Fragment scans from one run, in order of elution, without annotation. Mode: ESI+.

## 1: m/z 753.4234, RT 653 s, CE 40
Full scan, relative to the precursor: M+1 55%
91.0552 69
146.9817 104
154.9417 129
262.2531 171
300.9720 613
486.2834 73
534.3787 78
685.4336 999
686.4348 115
710.5803 302

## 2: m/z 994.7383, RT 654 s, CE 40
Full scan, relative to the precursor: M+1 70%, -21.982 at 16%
300.9567 688
371.9611 82
685.4347 999
686.4374 91
710.2440 249
715.8375 92
803.3138 83
830.3871 83
895.3073 103
976.7803 87

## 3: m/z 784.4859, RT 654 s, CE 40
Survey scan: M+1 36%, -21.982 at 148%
60.0815 40
86.0970 197
124.9376 890
125.0000 171
142.9481 319
167.9799 42
176.9924 67
184.0735 999
185.0772 42
186.0783 21
198.9745 90
215.2475 49
346.2710 52
448.2198 74
461.2039 183
479.2143 104
504.2432 22
784.4829 716

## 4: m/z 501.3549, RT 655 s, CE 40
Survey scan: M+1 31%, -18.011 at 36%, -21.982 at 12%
65.9084 21
86.0970 43
90.9771 306
92.9819 29
125.0002 29
125.1553 21
146.1937 20
158.9648 41
163.0172 25
164.9328 23
226.9524 80
228.9562 62
300.9665 152
357.2779 49
375.2461 24
375.2870 999
376.2897 45
423.2122 23

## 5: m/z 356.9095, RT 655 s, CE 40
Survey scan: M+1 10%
73.0474 144
75.0443 20
90.9771 999
91.0579 139
93.0546 22
107.0525 45
213.9213 74
213.9476 170
220.9099 27
220.9345 540
270.9766 37
287.0075 77
288.9218 609
289.9239 26
300.9689 59
324.9861 28
342.9984 45

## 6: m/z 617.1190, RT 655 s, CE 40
67.0546 477
81.0704 453
83.0859 224
95.0857 519
109.1012 223
300.9393 379
300.9811 859
617.1210 999

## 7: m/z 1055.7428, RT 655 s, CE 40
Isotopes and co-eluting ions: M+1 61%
179.8353 82
300.9680 627
393.2980 352
685.4346 999
711.0629 207
784.4809 177

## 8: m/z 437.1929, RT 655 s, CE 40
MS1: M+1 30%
64.9778 8
81.0695 7
90.9771 43
100.0706 7
124.1405 10
124.9379 13
160.9752 8
189.1733 7
300.9713 56
301.1771 8
301.2119 104
369.1961 21
382.8358 8
437.1920 999

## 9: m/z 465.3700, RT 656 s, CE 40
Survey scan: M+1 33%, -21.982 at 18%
64.9781 208
84.0006 163
90.9771 326
135.0025 173
214.0118 389
214.0499 999
214.0883 223
214.1531 195
231.7669 133
300.9178 147
300.9996 189
329.2410 457
433.3081 777

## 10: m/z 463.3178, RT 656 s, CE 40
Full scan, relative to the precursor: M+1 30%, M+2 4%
51.4777 22
51.4808 21
300.9540 11
463.3175 999

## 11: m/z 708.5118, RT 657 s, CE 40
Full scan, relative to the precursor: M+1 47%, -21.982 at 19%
57.0708 270
300.9373 506
300.9806 999
327.0777 620
383.1425 365
439.2019 481
450.8473 128
495.2664 614
607.3914 477
663.4539 666
682.0184 151

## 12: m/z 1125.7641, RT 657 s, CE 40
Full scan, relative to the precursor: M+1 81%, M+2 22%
86.9593 49
235.0670 52
275.2534 54
291.1527 57
300.9474 338
300.9890 145
338.8220 53
352.8556 54
410.4126 58
463.3188 587
685.4357 999
686.4322 102
711.1792 174
785.4856 108

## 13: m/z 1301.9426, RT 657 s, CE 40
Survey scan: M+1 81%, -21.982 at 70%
300.9463 187
300.9906 96
309.3239 24
639.4958 404
640.4999 33
685.4355 999
686.4390 108
714.8336 100
1056.7595 29

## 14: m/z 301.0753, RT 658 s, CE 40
79.0816 18
93.0704 28
95.0854 21
121.1012 33
133.1003 31
216.0304 23
216.0692 30
216.1059 53
216.1426 17
245.0791 54
301.0779 999

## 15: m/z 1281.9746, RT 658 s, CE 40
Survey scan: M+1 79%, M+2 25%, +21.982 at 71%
93.8749 46
129.9462 39
300.9427 173
300.9873 150
428.7296 42
619.5263 94
620.5312 55
685.4370 754
686.4387 999
687.4423 99
709.8662 59
709.9919 72

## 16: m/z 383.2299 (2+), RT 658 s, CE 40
57.0707 447
91.0546 39
105.0701 32
147.1168 320
148.1202 39
152.0626 37
153.0701 78
161.1329 30
214.8488 61
233.0363 138
251.0474 62
269.0245 69
287.0359 170
305.0458 106
327.0781 999
328.0820 107
351.2087 40
369.2144 492
369.7169 256
370.2181 29
376.2231 107
376.7238 44
378.2198 119
378.7189 48
475.1924 39
549.2631 82
567.2739 119
568.2806 44

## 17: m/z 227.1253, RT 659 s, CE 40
90.9770 999
158.9641 181
227.1248 31

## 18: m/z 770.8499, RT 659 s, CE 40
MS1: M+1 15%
60.0815 45
67.0548 39
67.9637 21
71.0736 27
79.0545 28
86.0968 235
90.9770 82
125.0000 180
158.9642 29
184.0733 999
185.0788 50
195.0020 23
201.9234 26
226.9515 63
263.1640 27
300.9357 64
300.9780 210
362.9251 54
433.2304 55
457.2388 27
712.2520 90
730.8336 27

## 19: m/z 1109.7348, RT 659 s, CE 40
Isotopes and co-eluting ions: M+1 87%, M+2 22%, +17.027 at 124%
188.0449 63
300.9552 191
317.0131 21
360.2346 23
447.2870 999
447.3584 38
448.2905 46
456.4994 24
685.4380 219
711.1622 43
711.3036 46

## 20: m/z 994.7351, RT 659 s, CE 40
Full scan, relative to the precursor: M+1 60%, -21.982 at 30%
214.1002 223
214.1258 999
300.9463 217
300.9888 166
359.7667 75
405.1413 91
521.3069 81
685.4341 418
907.4964 210
977.5670 131
994.7231 132

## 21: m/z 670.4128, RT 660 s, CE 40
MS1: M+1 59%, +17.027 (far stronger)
67.0546 257
106.0412 238
297.1566 251
300.9449 999
300.9876 620
360.0061 276
647.9220 269

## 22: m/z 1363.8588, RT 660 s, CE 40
300.9517 999
317.0338 158
701.4109 968
702.4136 803
709.6076 198
709.7286 210
813.3266 189
953.6354 190

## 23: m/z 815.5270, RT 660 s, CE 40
60.0813 37
67.0547 36
71.0734 23
73.0288 21
81.0701 31
86.0970 215
87.1002 22
95.0857 29
97.0283 20
98.9843 24
125.0000 201
184.0736 999
185.0771 100
300.9625 92
519.2901 32
685.4346 62
710.2135 31
815.5231 371

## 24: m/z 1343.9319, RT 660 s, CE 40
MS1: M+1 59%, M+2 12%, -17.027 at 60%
143.1630 148
300.9445 913
300.9881 546
327.0782 964
328.0815 229
383.1399 336
439.2037 701
440.2063 233
495.2638 963
496.2629 668
551.3323 157
607.3929 301
608.3925 382
663.4520 999
664.4567 981
714.1163 352

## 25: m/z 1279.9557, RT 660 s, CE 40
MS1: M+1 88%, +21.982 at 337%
300.9616 155
615.4890 21
616.4904 27
617.5089 128
685.4337 999
686.4360 213
687.4407 67
712.0418 36

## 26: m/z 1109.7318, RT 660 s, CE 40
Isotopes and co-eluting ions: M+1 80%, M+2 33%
188.0446 44
300.9449 45
300.9887 28
447.2867 999
448.2896 78
685.4355 235
710.6899 28

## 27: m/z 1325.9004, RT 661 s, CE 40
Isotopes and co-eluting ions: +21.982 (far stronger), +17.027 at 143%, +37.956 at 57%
251.0465 119
300.9434 341
300.9873 272
327.0779 999
383.1410 520
439.2028 905
476.6603 53
495.2664 871
551.3272 251
607.3900 937
608.3947 49
663.4524 890
664.4540 92
716.1255 111
716.2704 111

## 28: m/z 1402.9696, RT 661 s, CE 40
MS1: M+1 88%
129.8950 63
255.1675 58
300.9425 327
300.9869 267
306.2798 108
599.5035 999
710.9327 185
782.4803 68
1001.1312 85

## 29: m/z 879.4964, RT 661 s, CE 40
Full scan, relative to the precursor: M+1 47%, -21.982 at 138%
124.9377 65
142.9485 24
268.9799 59
286.9904 999
305.0009 40
437.2051 24
461.2037 54
879.4983 347

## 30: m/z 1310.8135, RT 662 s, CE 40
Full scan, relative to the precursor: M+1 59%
300.9529 160
647.3630 999
648.3670 843
648.5879 40
649.3643 42
685.4351 811
686.4385 804
687.4351 57

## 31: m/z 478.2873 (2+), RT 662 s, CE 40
67.0548 106
69.0705 88
73.0289 99
81.0705 147
85.0288 111
90.9772 144
91.0395 86
95.0862 143
97.0288 116
98.9758 272
110.9757 128
128.9861 90
158.9964 154
170.9966 204
177.0076 83
189.0070 94
219.0185 125
219.0518 92
300.9785 212
319.1945 393
337.2050 264
337.2741 184
338.1675 365
338.6688 121
342.2461 89
350.1668 999
350.6693 280
434.2615 218

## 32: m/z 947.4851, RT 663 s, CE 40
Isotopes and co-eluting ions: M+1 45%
67.0548 37
81.0706 30
124.9378 43
142.9480 22
164.9305 43
268.9805 61
286.9901 999
300.9668 100
305.0007 31
308.9719 57
437.2044 41
461.2021 68
710.4633 30
879.4968 687
880.4951 40

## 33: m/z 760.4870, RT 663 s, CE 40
60.0815 38
86.0970 209
124.9377 52
125.0000 183
184.0733 999
185.0769 23
437.2043 112

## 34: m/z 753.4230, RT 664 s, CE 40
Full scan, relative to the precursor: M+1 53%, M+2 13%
57.0706 39
81.0702 44
86.0967 91
93.0706 43
95.0857 33
123.1452 29
146.9823 146
184.0738 56
213.7583 36
214.2151 35
262.2527 40
300.9351 64
300.9773 195
410.3881 33
525.1469 34
570.4504 52
685.4365 999
686.4398 112
694.4444 61
700.4932 37
710.0672 75

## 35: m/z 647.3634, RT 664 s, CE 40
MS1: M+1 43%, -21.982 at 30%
71.9260 27
71.9313 21
647.3647 999

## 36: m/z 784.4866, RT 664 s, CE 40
60.0815 43
71.0738 22
86.0970 217
124.9377 181
125.0000 186
142.9482 43
167.9799 93
176.9926 21
184.0735 999
185.0769 38
185.9907 21
325.2120 22
439.2231 26
461.2043 51
784.4777 236

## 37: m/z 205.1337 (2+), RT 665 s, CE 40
58.0659 175
83.9301 6
87.0446 7
90.9771 130
108.0810 9
127.9556 5
145.9667 15
146.0602 9
163.9772 8
177.9572 15
191.9720 19
205.1336 999
300.9625 19

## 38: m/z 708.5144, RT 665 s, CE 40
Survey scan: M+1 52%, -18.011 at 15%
57.0707 321
60.0450 218
64.9610 194
117.9966 191
300.9778 999
327.0787 639
383.1410 452
439.2046 451
495.2661 604
607.3887 648
640.4993 272
663.4504 787
690.6446 453

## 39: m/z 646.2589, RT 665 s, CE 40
57.0704 151
67.0550 190
69.0703 110
71.9264 220
71.9303 149
81.0702 171
95.0858 185
214.1619 112
262.8417 122
286.9896 106
290.8250 113
300.9679 377
333.2028 296
334.2041 150
389.2293 120
508.9163 115
646.2567 999

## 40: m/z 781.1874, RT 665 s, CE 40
60.0815 44
71.0736 24
86.0970 235
98.9846 30
125.0000 194
146.9818 31
184.0734 999
185.0771 48
781.1840 32

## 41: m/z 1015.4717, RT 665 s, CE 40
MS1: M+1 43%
79.0557 34
124.9374 49
142.9473 68
164.9305 134
268.9800 70
286.9901 999
290.9614 94
300.9428 129
300.9873 112
305.0028 49
308.9723 206
376.9614 250
461.2027 90
710.3481 95
879.4958 820

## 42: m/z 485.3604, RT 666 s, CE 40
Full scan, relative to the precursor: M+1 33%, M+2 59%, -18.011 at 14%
53.9270 19
53.9299 18
57.0358 10
63.0473 9
90.9769 18
170.0552 10
198.9568 10
300.9687 73
379.0021 13
407.9159 13
485.3606 999

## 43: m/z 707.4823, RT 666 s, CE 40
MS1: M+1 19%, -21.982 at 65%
87.8819 53
109.0109 56
164.9277 59
185.0062 68
300.9588 415
399.2069 58
639.4957 233
707.4927 999

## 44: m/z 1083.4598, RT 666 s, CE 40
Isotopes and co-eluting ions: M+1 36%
96.9052 147
154.1236 143
164.9307 374
286.9905 999
300.9194 269
300.9741 711
301.0358 149
308.9712 460
376.9574 240
444.9452 520
614.3536 146
684.8739 153
711.4005 251
711.6396 142
879.5023 706
1021.2182 143
1073.0232 167

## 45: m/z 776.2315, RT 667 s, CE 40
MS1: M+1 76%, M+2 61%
60.0815 44
73.0475 167
86.0970 216
91.0580 168
98.9844 26
124.9374 100
125.0001 183
146.9818 35
167.0553 50
184.0737 999
186.0771 25
223.0660 40
225.0432 101
285.0094 87
299.0619 135
300.9622 233
355.0706 142
359.0268 33
371.0998 77
384.1257 26
389.9644 27
429.0905 48
437.2050 263
519.1612 27
711.0643 56

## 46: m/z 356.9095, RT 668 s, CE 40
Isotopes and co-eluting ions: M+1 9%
59.0319 23
73.0475 218
74.0468 23
90.9772 999
91.0578 210
93.0550 32
107.0530 97
215.1478 26
215.1844 90
220.9347 559
270.9766 58
285.0099 29
287.0072 113
288.8849 29
288.9221 696
300.9559 30
324.9883 49
342.9961 71
345.0130 29

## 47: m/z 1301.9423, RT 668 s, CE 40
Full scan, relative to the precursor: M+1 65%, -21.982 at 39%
197.8134 29
300.9385 97
300.9824 166
639.4962 454
685.4354 999
686.4387 110
710.2780 83
817.4841 29

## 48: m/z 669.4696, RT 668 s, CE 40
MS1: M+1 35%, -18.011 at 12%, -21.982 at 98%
124.8821 22
200.8384 26
300.9678 48
333.2017 42
651.6318 39
669.4609 999

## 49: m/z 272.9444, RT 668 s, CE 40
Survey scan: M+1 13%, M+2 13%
90.9771 999
204.9570 230

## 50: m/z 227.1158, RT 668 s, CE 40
90.9770 999
158.9642 188

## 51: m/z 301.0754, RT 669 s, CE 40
189.0162 21
227.0532 17
245.0793 47
270.9785 18
287.0059 16
301.0776 999

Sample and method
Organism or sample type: Triticum aestivum
Acquired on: Thermo Q Exactive HF-X Orbitrap
Sample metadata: method: positive polarity, C18; extract: 80% methanol; material: grain; strain: Zhoumai 22; cultivar: ZM22; sample source: wheat grains
Study: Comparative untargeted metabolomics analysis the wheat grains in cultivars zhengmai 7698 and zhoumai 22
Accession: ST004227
